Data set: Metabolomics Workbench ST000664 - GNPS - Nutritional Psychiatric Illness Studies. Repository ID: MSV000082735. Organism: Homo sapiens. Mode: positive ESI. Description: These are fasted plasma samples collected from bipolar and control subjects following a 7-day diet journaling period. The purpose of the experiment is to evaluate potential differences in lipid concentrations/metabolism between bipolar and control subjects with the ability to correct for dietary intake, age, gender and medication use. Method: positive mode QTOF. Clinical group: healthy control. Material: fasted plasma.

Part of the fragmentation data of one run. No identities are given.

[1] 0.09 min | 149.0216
1) (65.036,999)
2) (121.021,844)
3) (93.028,376)
4) (105.025,296)
5) (77.035,132)
6) (59.049,130)
7) (133.073,87)
8) (131.038,72)
9) (80.024,68)
10) (51.021,58)
11) (120.072,55)
12) (121.096,42)
13) (100.928,38)
14) (106.058,26)
15) (104.046,26)
16) (89.014,24)
17) (81.041,23)

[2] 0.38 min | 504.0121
1) (443.911,999)
2) (340.021,500)
3) (112.893,303)
4) (114.890,285)
5) (420.862,208)
6) (149.997,166)
7) (504.011,152)
8) (429.931,140)
9) (165.973,131)
10) (270.803,111)
11) (176.009,90)
12) (427.954,70)
13) (98.918,67)
14) (208.016,49)
15) (116.894,37)

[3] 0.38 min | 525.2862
1) (525.288,999)
2) (278.898,674)
3) (442.907,424)
4) (360.960,424)
5) (114.893,392)
6) (262.928,253)
7) (426.930,216)
8) (426.771,137)
9) (278.959,126)
10) (112.895,121)
11) (300.945,108)
12) (136.941,103)
13) (284.976,95)
14) (138.939,95)
15) (270.825,83)
16) (268.831,77)
17) (276.902,75)
18) (166.955,48)
19) (384.749,42)
20) (382.949,42)
21) (292.871,41)
22) (488.897,35)

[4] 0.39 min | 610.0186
1) (112.896,999)
2) (294.873,692)
3) (268.830,560)
4) (270.826,422)
5) (459.871,393)
6) (136.942,380)
7) (292.868,361)
8) (114.894,314)
9) (452.800,312)
10) (445.897,310)
11) (484.723,269)
12) (444.911,258)
13) (292.881,251)
14) (490.972,244)
15) (276.897,224)
16) (138.934,216)
17) (428.954,202)
18) (262.756,198)
19) (320.730,175)
20) (310.858,172)
21) (300.941,170)
22) (511.934,166)

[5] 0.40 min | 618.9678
1) (520.662,999)
2) (292.874,977)
3) (114.893,908)
4) (112.895,718)
5) (520.832,620)
6) (294.876,572)
7) (296.872,493)
8) (270.830,480)
9) (308.858,478)
10) (136.940,442)
11) (518.850,413)
12) (316.921,381)
13) (462.686,372)
14) (362.727,329)
15) (422.690,322)
16) (272.827,299)
17) (278.901,261)
18) (268.829,251)
19) (236.925,245)
20) (340.689,243)
21) (266.763,242)
22) (450.802,210)

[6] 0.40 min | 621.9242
1) (292.877,999)
2) (294.872,979)
3) (112.894,823)
4) (276.904,765)
5) (136.940,723)
6) (556.857,645)
7) (332.896,635)
8) (457.882,531)
9) (316.923,460)
10) (488.837,451)
11) (114.894,434)
12) (300.945,430)
13) (218.946,407)
14) (474.854,381)
15) (293.886,350)
16) (310.853,342)
17) (234.917,326)
18) (318.917,317)
19) (268.832,316)
20) (530.838,286)
21) (210.861,283)
22) (523.920,243)

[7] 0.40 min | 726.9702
1) (292.876,999)
2) (546.784,535)
3) (300.946,526)
4) (530.816,421)
5) (562.928,414)
6) (628.794,412)
7) (448.804,379)
8) (546.953,306)
9) (268.831,273)
10) (472.851,256)
11) (112.895,245)
12) (284.971,234)
13) (464.950,234)
14) (234.918,213)
15) (136.940,211)
16) (218.943,202)
17) (480.926,201)
18) (332.894,179)
19) (316.921,172)
20) (464.782,163)
21) (628.830,157)
22) (570.831,157)

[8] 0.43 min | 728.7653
1) (728.768,999)
2) (292.873,806)
3) (630.795,793)
4) (294.869,613)
5) (450.807,595)
6) (532.808,551)
7) (532.846,417)
8) (530.835,404)
9) (334.892,367)
10) (548.800,333)
11) (548.776,331)
12) (234.915,325)
13) (472.847,300)
14) (236.912,295)
15) (270.829,277)
16) (434.838,234)
17) (310.849,233)
18) (336.891,199)
19) (318.929,193)
20) (474.849,192)
21) (112.895,187)
22) (548.853,181)

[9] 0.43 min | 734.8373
1) (292.875,999)
2) (734.836,996)
3) (554.856,840)
4) (456.881,505)
5) (472.852,390)
6) (538.887,348)
7) (570.839,326)
8) (316.922,313)
9) (636.857,236)
10) (276.905,206)
11) (652.840,187)
12) (636.830,181)
13) (300.944,176)
14) (136.940,165)
15) (112.896,154)
16) (538.725,146)
17) (234.916,140)
18) (562.925,135)
19) (308.853,131)
20) (374.884,106)
21) (218.938,101)
22) (480.927,78)

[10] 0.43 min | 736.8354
1) (736.831,999)
2) (294.875,680)
3) (556.847,579)
4) (292.875,481)
5) (638.863,402)
6) (572.828,315)
7) (458.872,263)
8) (540.711,255)
9) (638.691,231)
10) (392.898,215)
11) (474.849,204)
12) (316.922,185)
13) (376.923,185)
14) (300.946,170)
15) (564.740,159)
16) (136.940,154)
17) (540.890,148)
18) (112.895,124)
19) (638.997,123)
20) (332.900,117)
21) (270.829,115)
22) (278.901,112)

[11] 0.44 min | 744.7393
1) (744.739,999)
2) (548.786,565)
3) (292.876,559)
4) (318.918,375)
5) (466.774,364)
6) (316.920,354)
7) (302.940,295)
8) (300.944,281)
9) (580.892,273)
10) (488.827,269)
11) (646.766,256)
12) (564.940,240)
13) (564.784,235)
14) (480.928,221)
15) (294.866,193)
16) (482.924,185)
17) (546.787,177)
18) (646.747,169)
19) (218.941,168)
20) (308.851,167)
21) (384.940,165)
22) (662.915,162)

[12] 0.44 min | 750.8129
1) (750.812,999)
2) (292.876,845)
3) (570.833,646)
4) (472.858,440)
5) (652.832,421)
6) (316.919,266)
7) (554.859,261)
8) (456.878,181)
9) (234.915,153)
10) (488.833,130)
11) (594.878,116)
12) (218.943,113)
13) (496.897,112)
14) (308.851,109)
15) (112.895,106)
16) (480.921,95)
17) (136.939,90)
18) (374.881,90)
19) (390.849,89)
20) (414.895,78)
21) (210.869,77)
22) (300.944,74)
